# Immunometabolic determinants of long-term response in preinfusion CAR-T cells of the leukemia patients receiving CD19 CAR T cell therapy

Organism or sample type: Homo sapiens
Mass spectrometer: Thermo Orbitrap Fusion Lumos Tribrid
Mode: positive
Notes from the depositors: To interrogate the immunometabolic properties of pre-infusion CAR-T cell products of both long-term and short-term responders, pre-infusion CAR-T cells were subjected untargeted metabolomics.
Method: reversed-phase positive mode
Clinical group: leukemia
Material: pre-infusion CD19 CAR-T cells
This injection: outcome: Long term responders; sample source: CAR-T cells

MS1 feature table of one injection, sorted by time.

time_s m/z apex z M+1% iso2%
472 119.085 3.5e5 - - -
472 146.980 3.3e5 - - -
472 536.343 3.3e5 1 30 -
472 460.270 2.4e5 - - -
472 433.242 2.2e5 - - -
472 407.302 2.1e5 - - -
472 501.306 1.8e5 - - -
472 612.628 1.7e5 - - -
472 781.556 1.7e5 - - -
472 316.321 4.8e5 - - -
472 304.300 3.1e5 - - -
472 178.286 2.7e5 - - -
473 311.186 1.1e6 1 16 -
473 327.008 8.3e5 1 12 98
473 255.123 1.8e5 - - -
474 124.052 1.0e6 - - -
474 237.185 8.6e5 1 17 -
474 255.195 5.8e5 1 22 -
474 333.167 3.4e5 - - -
474 331.002 2.7e5 - - -
474 538.164 2.2e5 - - -
474 209.117 2.0e5 - - -
475 802.662 2.5e5 - - -
475 256.300 8.0e5 - - -
475 362.218 6.1e5 1 20 -
475 783.573 5.1e5 - - -
475 780.552 3.8e5 - - -
475 629.551 3.6e5 - - -
475 453.189 2.2e5 - - -
475 409.257 1.7e5 - - -
476 418.244 1.4e6 1 21 -
476 401.217 5.2e5 1 20 -
476 502.293 1.7e5 - - -
476 113.071 5.9e5 - - -
476 423.199 3.9e5 - - -
477 158.961 1.4e6 - - -
477 179.093 6.3e5 - - -
477 122.071 6.2e5 - - -
477 112.087 5.8e5 - - -
477 110.020 5.2e5 - - -
